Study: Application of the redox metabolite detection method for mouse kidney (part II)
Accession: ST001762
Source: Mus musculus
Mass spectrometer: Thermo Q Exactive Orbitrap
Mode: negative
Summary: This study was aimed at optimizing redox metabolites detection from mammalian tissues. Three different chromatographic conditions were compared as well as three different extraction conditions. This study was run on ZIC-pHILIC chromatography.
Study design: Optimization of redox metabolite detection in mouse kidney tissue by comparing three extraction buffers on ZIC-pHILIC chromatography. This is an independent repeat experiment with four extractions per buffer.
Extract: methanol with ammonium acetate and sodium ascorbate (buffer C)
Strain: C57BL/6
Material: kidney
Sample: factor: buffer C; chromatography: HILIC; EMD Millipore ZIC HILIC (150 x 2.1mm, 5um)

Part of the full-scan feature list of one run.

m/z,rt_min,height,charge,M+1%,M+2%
613.143,10.20,3.0e5,-,-,-
147.024,10.20,2.5e5,-,-,-
294.994,10.20,2.4e5,-,-,-
191.012,10.20,2.4e5,-,-,-
129.014,10.20,1.8e5,-,-,-
343.029,10.20,1.8e5,1,17,-
443.014,10.20,1.7e5,-,-,-
147.024,10.20,1.7e5,-,-,-
158.127,10.20,1.2e5,-,-,-
136.992,10.20,1.2e5,-,-,-
306.940,10.20,1.1e5,-,-,-
426.162,10.20,1.0e5,1,14,-
246.977,10.20,9.1e4,-,-,-
509.082,10.20,8.5e4,-,-,-
163.062,10.20,8.5e4,-,-,-
111.020,10.20,7.9e4,-,-,-
416.028,10.20,7.8e4,-,-,-
300.075,10.20,7.7e4,-,-,-
201.017,10.20,7.3e4,-,-,-
441.051,10.22,1.2e5,-,-,-
318.114,10.22,1.2e5,-,-,-
697.142,10.22,9.5e4,-,-,-
213.002,10.23,2.3e5,-,-,-
406.032,10.23,1.8e5,-,-,-
350.067,10.23,1.6e5,-,-,-
281.028,10.23,1.0e5,-,-,-
127.004,10.23,1.0e5,-,-,-
138.020,10.23,1.0e5,-,-,-
209.020,10.23,9.5e4,-,-,-
255.046,10.23,9.2e4,-,-,-
423.041,10.25,2.9e5,1,43,-
405.029,10.25,2.2e5,-,-,-
254.054,10.25,1.3e5,-,-,-
242.044,10.25,8.1e4,-,-,-
407.028,10.27,6.0e5,1,14,-
258.038,10.27,3.5e5,-,-,-
399.042,10.27,2.8e5,1,17,-
171.041,10.27,2.5e5,-,-,-
351.098,10.27,2.4e5,-,-,-
191.029,10.27,2.2e5,-,-,-
440.999,10.27,1.2e5,-,-,-
390.982,10.27,1.1e5,-,-,-
293.013,10.27,1.1e5,-,-,-
614.146,10.27,1.0e5,1,26,-
421.025,10.27,8.3e4,1,41,-
280.104,10.29,2.7e5,-,-,-
417.053,10.29,1.4e5,1,22,-
243.028,10.31,3.5e5,-,-,-
335.074,10.31,2.9e5,-,-,-
561.051,10.31,1.6e5,1,20,-
330.575,10.31,1.3e5,-,-,-
540.071,10.31,1.2e5,-,-,-
662.160,10.31,1.2e5,1,15,-
228.997,10.31,1.2e5,-,-,-
242.078,10.31,1.1e5,-,-,-
336.105,10.31,1.0e5,-,-,-
558.084,10.31,8.7e4,-,-,-
244.940,10.31,8.5e4,-,-,-
263.089,10.33,1.3e5,-,-,-
415.037,10.33,1.1e5,-,-,-
167.997,10.34,3.2e5,-,-,-
555.063,10.34,1.5e5,1,13,-
259.130,10.34,1.5e5,-,-,-
313.004,10.34,1.2e5,-,-,-
147.024,10.34,1.2e5,-,-,-
145.051,10.34,1.0e5,-,-,-
283.141,10.34,9.4e4,-,-,-
155.108,10.34,7.6e4,-,-,-
250.947,10.36,1.2e5,-,-,-
369.022,10.38,7.3e5,1,12,-
539.067,10.38,7.0e5,-,-,-
266.088,10.38,5.9e5,1,10,-
133.014,10.38,4.9e5,-,-,-
293.045,10.38,3.7e5,-,-,-
260.999,10.38,2.3e5,-,-,-
80.965,10.38,1.9e5,-,-,-
260.089,10.38,1.6e5,-,-,-
347.058,10.38,1.4e5,-,-,-
128.997,10.38,1.3e5,-,-,-
177.041,10.38,1.1e5,-,-,-
171.066,10.38,1.1e5,-,-,-
215.068,10.38,9.8e4,-,-,-
437.035,10.38,9.5e4,-,-,-
391.005,10.38,9.4e4,-,-,-
156.943,10.38,8.0e4,-,-,-
329.964,10.38,7.9e4,-,-,-
252.942,10.38,7.9e4,-,-,-
695.091,10.40,4.9e5,1,27,6
268.050,10.42,4.2e5,1,12,-
267.074,10.42,4.1e5,1,9,-
120.012,10.42,3.1e5,-,-,-
319.115,10.42,2.7e5,1,10,-
275.125,10.42,2.7e5,1,11,-
96.978,10.42,2.5e5,-,-,-
233.078,10.42,2.4e5,-,-,-
281.126,10.42,1.9e5,-,-,-
587.065,10.42,1.9e5,1,22,-
246.073,10.42,1.7e5,-,-,-
236.024,10.42,1.7e5,-,-,-
261.029,10.42,1.1e5,-,-,-
429.152,10.42,9.9e4,-,-,-
151.985,10.42,9.5e4,-,-,-
577.062,10.42,8.5e4,-,-,-
341.073,10.42,8.5e4,-,-,-
307.151,10.42,8.4e4,-,-,-
330.131,10.42,8.3e4,-,-,-
124.052,10.42,7.5e4,-,-,-
122.968,10.42,7.4e4,-,-,-
231.028,10.43,6.0e5,-,-,-
421.040,10.43,2.4e5,1,17,-
467.000,10.43,1.1e5,-,-,-
510.042,10.43,8.7e4,-,-,-
488.059,10.45,5.1e5,1,14,-
239.034,10.45,2.3e5,-,-,-
287.136,10.45,1.7e5,1,5,-
321.047,10.45,1.2e5,-,-,-
608.019,10.45,7.9e4,-,-,-
302.052,10.45,7.7e4,-,-,-
564.977,10.47,7.2e4,-,-,-
282.065,10.49,4.8e5,1,31,-
336.994,10.49,3.4e5,-,-,-
276.084,10.49,2.7e5,-,-,-
381.091,10.49,2.5e5,-,-,-
226.039,10.49,2.5e5,-,-,-
377.018,10.49,2.1e5,1,15,-
395.028,10.49,2.1e5,1,6,-
369.032,10.49,1.8e5,1,32,-
230.997,10.49,1.6e5,-,-,-
172.025,10.49,1.5e5,-,-,-
227.033,10.49,1.3e5,-,-,-
333.028,10.49,1.2e5,-,-,-
622.072,10.49,1.2e5,-,-,-
366.975,10.49,1.2e5,-,-,-
347.121,10.49,1.0e5,-,-,-
303.013,10.49,1.0e5,-,-,-
400.991,10.49,9.6e4,-,-,-
316.938,10.49,9.0e4,-,-,-
387.042,10.49,8.6e4,-,-,-
118.999,10.49,8.2e4,-,-,-
376.021,10.49,8.1e4,-,-,-
307.007,10.51,5.1e5,-,-,-
330.953,10.51,1.1e5,-,-,-
298.024,10.52,6.0e5,-,-,-
201.004,10.52,4.6e5,-,-,-
261.007,10.52,1.8e5,-,-,-
116.983,10.52,1.7e5,-,-,-
694.925,10.52,1.6e5,-,-,-
180.952,10.52,1.3e5,-,-,-
366.069,10.52,1.3e5,1,32,-
174.017,10.52,1.3e5,-,-,-
204.999,10.52,1.1e5,-,-,-
337.126,10.52,9.4e4,-,-,-
208.029,10.52,8.7e4,-,-,-
189.004,10.52,8.5e4,-,-,-
195.969,10.52,8.3e4,-,-,-
377.923,10.52,8.0e4,-,-,-
273.002,10.52,7.9e4,-,-,-
170.994,10.52,7.8e4,-,-,-
401.145,10.54,7.5e4,-,-,-
262.003,10.54,7.2e4,-,-,-
174.947,10.56,6.6e5,-,-,-
219.978,10.56,6.0e5,-,-,-
335.966,10.56,5.4e5,-,-,-
196.895,10.56,5.2e5,-,-,-
259.971,10.56,4.7e5,-,-,-
357.948,10.56,3.5e5,-,-,-
228.028,10.56,3.5e5,-,-,-
198.918,10.56,2.3e5,-,-,-
420.022,10.56,2.2e5,-,-,-
161.994,10.56,2.0e5,-,-,-
133.009,10.56,1.9e5,-,-,-
178.940,10.56,1.7e5,-,-,-
141.009,10.56,1.4e5,-,-,-
270.986,10.56,1.3e5,-,-,-
813.962,10.56,1.3e5,-,-,-
391.022,10.56,1.3e5,-,-,-
274.981,10.56,1.2e5,-,-,-
96.960,10.56,1.1e5,-,-,-
715.984,10.56,1.1e5,-,-,-
463.062,10.56,1.0e5,-,-,-
201.052,10.56,9.7e4,-,-,-
135.945,10.56,9.2e4,-,-,-
219.062,10.56,9.0e4,-,-,-
294.083,10.56,8.4e4,-,-,-
282.967,10.56,8.2e4,-,-,-
290.100,10.56,7.6e4,-,-,-
96.964,10.56,7.4e4,-,-,-
672.941,10.58,2.6e5,1,4,-
358.103,10.60,5.8e5,1,16,-
512.823,10.60,5.6e5,1,2,-
271.105,10.60,5.5e5,-,-,-
273.073,10.60,5.1e5,-,-,-
443.035,10.60,4.6e5,1,20,-
414.847,10.60,4.6e5,-,-,-
531.920,10.60,4.1e5,-,-,-
118.952,10.60,3.7e5,-,-,-
196.951,10.60,3.5e5,-,-,-
390.901,10.60,3.5e5,-,-,-
433.943,10.60,3.1e5,-,-,-
455.925,10.60,3.0e5,-,-,-
133.019,10.60,1.9e5,-,-,-
369.082,10.60,1.9e5,-,-,-
136.962,10.60,1.9e5,-,-,-
171.103,10.60,1.6e5,-,-,-
236.903,10.60,1.6e5,-,-,-
230.991,10.60,1.6e5,-,-,-
574.963,10.60,1.5e5,-,-,-
198.017,10.60,1.5e5,-,-,-
314.993,10.60,1.4e5,-,-,-
268.983,10.60,1.3e5,-,-,-
238.977,10.60,1.2e5,-,-,-
294.928,10.60,1.1e5,-,-,-
457.889,10.60,1.1e5,-,-,-
244.094,10.60,1.0e5,-,-,-
553.903,10.60,1.0e5,-,-,-
133.087,10.60,9.8e4,-,-,-
792.902,10.60,8.6e4,-,-,-
291.012,10.60,8.1e4,-,-,-
454.977,10.60,8.0e4,-,-,-
464.046,10.60,7.7e4,-,-,-
275.022,10.60,7.4e4,-,-,-
250.145,10.60,7.4e4,-,-,-
555.867,10.62,1.3e5,-,-,-
269.091,10.62,1.3e5,-,-,-
412.883,10.63,7.2e5,-,-,-
254.913,10.63,6.4e5,-,-,-
136.033,10.63,5.9e5,-,-,-
334.880,10.63,5.1e5,1,2,-
461.046,10.63,3.4e5,1,16,-
158.925,10.63,2.9e5,-,-,-
152.927,10.63,2.8e5,-,-,-
243.062,10.63,2.0e5,-,-,-
168.007,10.63,1.7e5,-,-,-
136.950,10.63,1.5e5,-,-,-
303.095,10.63,1.2e5,-,-,-
431.098,10.63,1.1e5,-,-,-
510.860,10.63,1.1e5,-,-,-
182.964,10.63,9.6e4,-,-,-
319.012,10.63,8.3e4,-,-,-
323.146,10.63,7.3e4,-,-,-
333.121,10.67,4.2e5,1,20,-
410.038,10.67,3.6e5,1,15,-
424.055,10.67,2.3e5,-,-,-
168.991,10.67,2.1e5,-,-,-
210.017,10.67,1.5e5,-,-,-
337.089,10.67,1.5e5,-,-,-
424.042,10.67,1.3e5,-,-,-
410.955,10.67,1.2e5,-,-,-
610.802,10.67,1.1e5,-,-,-
242.054,10.67,1.1e5,-,-,-
488.035,10.67,1.1e5,-,-,-
404.029,10.67,9.5e4,-,-,-
651.881,10.67,9.0e4,-,-,-
507.066,10.67,8.7e4,-,-,-
434.039,10.67,8.6e4,-,-,-
311.169,10.67,8.5e4,-,-,-
267.091,10.67,8.2e4,-,-,-
553.080,10.67,8.1e4,-,-,-
673.865,10.67,8.0e4,-,-,-
274.076,10.67,7.4e4,-,-,-
425.039,10.69,6.2e5,1,17,10
312.978,10.69,4.4e5,-,-,-
304.992,10.69,3.5e5,-,-,-
336.063,10.69,3.4e5,-,-,-
406.032,10.69,1.6e5,-,-,-
261.038,10.70,3.6e5,-,-,-
348.026,10.70,3.6e5,-,-,-
404.061,10.70,2.2e5,1,5,-
359.016,10.70,1.1e5,-,-,-
392.016,10.70,1.1e5,-,-,-
508.014,10.70,1.1e5,-,-,-
299.027,10.70,8.2e4,-,-,-
220.029,10.70,7.9e4,-,-,-
364.065,10.70,7.9e4,-,-,-
336.888,10.70,7.6e4,-,-,-
412.870,10.70,7.5e4,-,-,-
561.067,10.70,7.3e4,-,-,-
467.045,10.72,2.2e5,1,9,-
426.914,10.72,1.7e5,-,-,-
88.988,10.74,5.7e5,-,-,-
217.056,10.74,3.8e5,-,-,-
328.938,10.74,3.8e5,1,11,-
346.948,10.74,3.0e5,-,-,-
274.141,10.74,2.9e5,1,16,-
442.554,10.74,2.2e5,2,63,-
379.033,10.74,1.9e5,-,-,-
382.551,10.74,1.8e5,-,-,-
247.130,10.74,1.6e5,-,-,-
314.064,10.74,1.3e5,2,35,-
434.865,10.74,1.2e5,-,-,-
601.140,10.74,1.2e5,-,-,-
386.098,10.74,1.2e5,-,-,-
313.373,10.74,1.1e5,-,-,-
258.038,10.74,1.0e5,-,-,-
331.163,10.74,9.0e4,-,-,-
534.804,10.74,8.8e4,-,-,-
532.842,10.74,8.0e4,-,-,-
440.916,10.76,7.2e4,-,-,-
422.993,10.78,4.2e5,-,-,-
221.060,10.78,3.7e5,-,-,-
387.011,10.78,2.6e5,-,-,-
154.982,10.78,2.1e5,-,-,-
424.951,10.78,1.8e5,-,-,-
278.037,10.78,1.6e5,-,-,-
470.563,10.78,1.6e5,-,-,-
536.959,10.78,1.4e5,-,-,-
306.084,10.78,1.3e5,-,-,-
74.001,10.78,1.1e5,-,-,-
315.096,10.78,8.9e4,-,-,-
504.165,10.78,8.7e4,-,-,-
394.016,10.78,8.1e4,-,-,-
261.109,10.78,7.7e4,-,-,-
276.980,10.80,8.4e4,-,-,-
135.023,10.81,3.4e5,-,-,-
438.983,10.81,2.7e5,-,-,-
80.965,10.81,2.5e5,-,-,-
261.150,10.81,2.3e5,-,-,-
135.020,10.81,2.3e5,-,-,-
96.977,10.81,2.2e5,-,-,-
348.956,10.81,1.6e5,-,-,-
381.215,10.81,1.5e5,-,-,-
113.025,10.81,1.4e5,-,-,-
390.956,10.81,1.4e5,-,-,-
306.113,10.81,1.4e5,-,-,-
294.366,10.81,1.4e5,-,-,-
266.034,10.81,1.2e5,-,-,-
239.077,10.81,1.2e5,-,-,-
320.075,10.81,1.1e5,-,-,-
342.939,10.81,1.1e5,-,-,-
245.028,10.81,1.1e5,-,-,-
346.987,10.81,1.0e5,-,-,-
657.156,10.81,9.7e4,-,-,-
313.045,10.81,9.4e4,-,-,-
421.997,10.81,9.4e4,-,-,-
367.105,10.81,8.7e4,-,-,-
279.085,10.81,8.5e4,-,-,-
228.984,10.81,8.1e4,-,-,-
446.932,10.81,8.0e4,-,-,-
273.025,10.81,8.0e4,-,-,-
265.355,10.81,7.7e4,-,-,-
304.983,10.81,7.6e4,-,-,-
378.099,10.81,7.6e4,-,-,-
91.773,10.81,7.5e4,-,-,-
416.041,10.85,5.8e5,1,22,-
299.015,10.85,5.2e5,-,-,-
72.993,10.85,4.8e5,-,-,-
503.162,10.85,4.2e5,-,-,-
89.006,10.85,3.8e5,-,-,-
497.055,10.85,3.7e5,1,7,-
303.131,10.85,3.7e5,-,-,-
423.053,10.85,3.5e5,-,-,-
103.004,10.85,3.4e5,-,-,-
310.989,10.85,2.9e5,-,-,-
141.020,10.85,2.7e5,-,-,-
559.180,10.85,2.6e5,1,29,-
93.035,10.85,2.1e5,-,-,-
245.126,10.85,2.1e5,-,-,-
317.183,10.85,1.8e5,-,-,-
212.033,10.85,1.4e5,-,-,-
463.097,10.85,1.3e5,-,-,-
463.062,10.85,9.5e4,-,-,-
471.063,10.85,9.1e4,-,-,-
338.073,10.85,8.8e4,-,-,-
326.963,10.85,8.3e4,-,-,-
269.249,10.85,8.0e4,-,-,-
332.062,10.85,7.9e4,-,-,-
555.109,10.88,5.7e5,1,16,-
361.009,10.88,5.2e5,-,-,-
456.993,10.88,4.9e5,-,-,-
224.033,10.88,3.9e5,-,-,-
125.024,10.88,3.1e5,-,-,-
277.050,10.88,2.2e5,-,-,-
225.062,10.88,1.5e5,-,-,-
423.061,10.88,1.1e5,-,-,-
661.076,10.88,8.9e4,-,-,-
415.123,10.88,8.5e4,-,-,-
378.037,10.88,8.4e4,-,-,-
653.078,10.88,8.2e4,-,-,-
269.089,10.88,7.6e4,-,-,-
429.035,10.88,7.4e4,-,-,-
298.060,10.90,1.1e5,-,-,-
201.038,10.92,5.3e5,-,-,-
359.120,10.92,5.3e5,1,16,-
505.989,10.92,4.5e5,1,17,-
394.068,10.92,4.1e5,-,-,-
279.567,10.92,3.9e5,2,31,-
535.037,10.92,3.5e5,-,-,-
560.142,10.92,3.3e5,1,44,-
263.038,10.92,2.5e5,-,-,-
313.081,10.92,2.1e5,-,-,-
459.000,10.92,2.1e5,-,-,-
289.141,10.92,1.8e5,1,6,-
404.015,10.92,1.3e5,-,-,-
438.023,10.92,1.3e5,-,-,-
309.992,10.92,1.2e5,-,-,-
307.048,10.92,1.2e5,-,-,-
273.146,10.92,1.0e5,-,-,-
263.976,10.92,9.9e4,-,-,-
105.758,10.92,9.9e4,-,-,-
350.041,10.92,9.7e4,-,-,-
